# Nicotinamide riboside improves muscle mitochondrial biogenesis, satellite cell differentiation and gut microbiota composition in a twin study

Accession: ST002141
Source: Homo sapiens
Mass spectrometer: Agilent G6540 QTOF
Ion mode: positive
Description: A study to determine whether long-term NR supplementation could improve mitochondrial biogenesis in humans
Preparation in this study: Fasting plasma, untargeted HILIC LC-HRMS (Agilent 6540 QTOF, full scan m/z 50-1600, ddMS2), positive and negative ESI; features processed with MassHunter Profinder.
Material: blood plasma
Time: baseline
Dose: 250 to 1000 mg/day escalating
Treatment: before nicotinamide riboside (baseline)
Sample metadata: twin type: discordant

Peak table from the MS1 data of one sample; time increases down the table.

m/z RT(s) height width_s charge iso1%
336.321 533 7.7e2 12 - -
227.177 533 6.0e2 8 - -
244.191 534 9.2e2 59 - -
177.957 534 7.2e2 27 - -
104.071 535 8.9e2 12 - -
527.432 535 4.9e2 6 - -
145.076 535 5.3e2 23 - -
103.050 535 4.2e2 10 - -
149.023 536 8.6e2 17 - -
84.960 536 7.5e2 13 - -
124.039 536 4.3e2 9 - -
340.352 536 4.8e2 13 - -
199.138 537 6.5e2 5 - -
395.355 537 4.3e2 12 - -
425.364 538 4.3e2 4 - -
438.378 538 1.2e3 53 - -
129.102 538 5.8e2 11 - -
364.343 539 4.7e2 12 - -
112.038 539 7.1e2 6 - -
336.326 539 6.9e2 10 - -
540.446 539 5.7e2 15 - -
137.071 539 4.4e2 8 - -
428.335 541 5.5e2 13 - -
226.179 541 5.3e2 14 - -
266.223 541 4.3e2 12 - -
424.363 542 8.7e2 19 - -
237.231 542 6.2e2 3 - -
358.369 542 4.0e2 13 - -
275.934 543 3.9e2 15 - -
181.168 544 4.3e2 18 - -
226.159 544 7.9e2 8 - -
157.134 544 4.1e2 4 - -
384.403 545 7.5e2 7 - -
413.266 545 4.8e2 25 - -
483.414 545 4.8e2 6 - -
139.049 545 4.6e2 10 - -
614.484 546 5.8e2 13 - -
124.040 546 4.1e2 4 - -
227.176 547 7.0e2 16 - -
165.111 547 4.4e2 20 - -
251.184 547 4.2e2 2 - -
226.181 547 5.5e2 5 - -
556.442 547 4.5e2 9 - -
128.081 548 4.5e2 6 - -
211.002 549 6.4e2 13 - -
350.325 549 7.6e2 55 - -
172.956 549 4.3e2 14 - -
276.196 550 8.1e2 46 - -
145.076 550 5.0e2 11 - -
203.063 550 4.3e2 17 - -
113.132 550 3.8e2 7 - -
380.337 551 5.3e2 28 - -
924.015 552 5.2e2 10 - -
565.565 552 4.8e2 35 - -
395.167 552 4.3e2 9 - -
340.349 552 4.3e2 7 - -
540.450 552 4.5e2 6 - -
316.319 552 4.2e2 16 - -
366.371 553 4.1e2 6 - -
556.439 554 4.5e2 4 - -
110.060 554 4.1e2 9 - -
336.322 555 8.0e2 12 - -
199.129 555 7.7e2 4 - -
123.085 555 8.4e2 15 - -
124.039 556 6.0e2 2 - -
226.158 557 4.6e2 6 - -
229.200 557 7.2e2 5 - -
235.093 558 7.7e2 5 - -
428.337 558 4.6e2 10 - -
322.283 558 6.3e2 5 - -
212.144 558 4.2e2 4 - -
211.086 558 3.9e2 15 - -
556.441 560 5.8e2 16 - -
255.944 560 5.7e2 13 - -
145.985 560 5.1e2 8 - -
211.003 560 3.9e2 8 - -
395.357 560 3.9e2 13 - -
271.916 561 4.4e2 20 - -
199.127 562 5.5e2 6 - -
243.287 563 4.4e2 16 - -
346.010 563 3.9e2 31 - -
340.348 563 3.8e2 10 - -
924.017 564 4.2e2 21 - -
214.178 565 4.4e2 10 - -
364.336 565 5.1e2 7 - -
614.483 565 4.7e2 23 - -
284.296 566 5.8e2 16 - -
350.325 566 5.7e2 15 - -
393.291 566 5.0e2 13 - -
325.201 567 5.2e2 6 - -
272.234 567 4.9e2 6 - -
239.080 567 4.5e2 10 - -
273.254 567 4.0e2 10 - -
171.149 567 3.9e2 6 - -
111.055 568 4.1e2 20 - -
165.111 568 4.4e2 4 - -
152.118 569 1.2e3 6 - -
112.039 569 7.6e2 9 - -
229.199 569 4.7e2 26 - -
208.133 570 7.4e2 22 - -
384.402 571 5.8e2 26 - -
223.115 571 4.5e2 5 - -
251.184 571 4.2e2 3 - -
226.181 571 5.8e2 23 - -
166.121 572 5.2e2 2 - -
358.368 572 4.6e2 13 - -
225.131 573 8.4e2 9 - -
181.169 573 4.1e2 8 - -
119.089 574 1.3e3 12 - -
218.983 574 7.0e2 18 - -
235.093 574 6.4e2 5 - -
243.287 574 5.3e2 11 - -
675.676 574 4.6e2 40 - -
211.002 574 6.2e2 5 - -
424.366 574 4.6e2 10 - -
203.064 574 4.1e2 5 - -
227.176 575 8.5e2 7 - -
114.091 575 4.6e2 6 - -
103.050 575 4.4e2 18 - -
136.931 576 5.2e2 12 - -
380.342 576 4.7e2 5 - -
272.232 576 4.6e2 10 - -
195.187 576 3.9e2 6 - -
496.422 577 5.2e2 14 - -
84.960 577 5.6e2 15 - -
147.055 577 4.5e2 5 - -
124.039 577 4.5e2 6 - -
398.375 577 4.4e2 10 - -
408.366 578 6.9e2 12 - -
199.130 578 6.8e2 16 - -
429.403 579 4.5e2 11 - -
223.152 579 4.3e2 7 - -
145.985 580 6.5e2 5 - -
182.136 580 4.4e2 6 - -
182.985 581 1.2e3 27 - -
172.956 581 5.1e2 10 - -
193.930 581 4.4e2 16 - -
483.407 581 4.1e2 18 - -
707.490 582 3.9e2 8 - -
239.084 582 7.0e2 4 - -
152.948 582 4.2e2 12 - -
226.158 583 4.9e2 5 - -
279.158 583 4.8e2 8 - -
378.320 584 5.6e2 7 - -
214.254 584 4.0e2 4 - -
275.936 584 4.0e2 6 - -
148.112 585 5.9e2 9 - -
244.189 585 5.7e2 7 - -
157.132 585 4.6e2 3 - -
413.266 585 5.3e2 17 - -
336.322 586 7.0e2 5 - -
424.363 586 5.5e2 9 - -
243.288 586 4.3e2 5 - -
322.285 587 4.5e2 4 - -
393.290 587 4.2e2 18 - -
218.984 587 5.2e2 10 - -
316.322 587 4.8e2 9 - -
584.473 587 4.3e2 6 - -
372.349 587 4.1e2 4 - -
212.144 588 5.7e2 10 - -
556.443 588 4.8e2 12 - -
364.338 588 4.1e2 7 - -
227.174 588 5.8e2 14 - -
239.150 589 5.4e2 4 - -
122.054 590 1.3e3 10 - -
422.325 590 4.7e2 13 - -
452.395 591 6.5e2 7 - -
336.327 591 5.3e2 5 - -
340.350 591 4.5e2 7 - -
419.317 591 4.3e2 10 - -
166.121 592 5.4e2 2 - -
565.564 592 3.9e2 13 - -
384.349 593 6.7e2 12 - -
384.400 593 5.3e2 5 - -
209.140 593 5.0e2 9 - -
196.147 593 4.1e2 5 - -
339.903 593 3.9e2 5 - -
196.128 594 5.6e2 3 - -
279.160 594 5.2e2 6 - -
150.115 594 4.4e2 5 - -
237.233 594 6.5e2 10 - -
468.384 594 5.8e2 6 - -
273.253 594 5.3e2 18 - -
408.367 594 5.1e2 15 - -
272.233 595 4.6e2 9 - -
614.483 595 4.1e2 23 - -
124.039 595 3.9e2 16 - -
195.186 596 5.9e2 9 - -
239.081 596 4.7e2 14 - -
291.903 596 4.0e2 10 - -
123.055 596 5.3e2 12 - -
226.177 596 5.2e2 4 - -
147.055 597 5.2e2 9 - -
384.403 597 4.9e2 3 - -
556.444 598 4.5e2 4 - -
141.959 598 9.4e2 13 - -
179.126 598 4.9e2 7 - -
235.000 599 6.7e2 19 - -
145.986 599 6.6e2 7 - -
229.198 599 5.8e2 14 - -
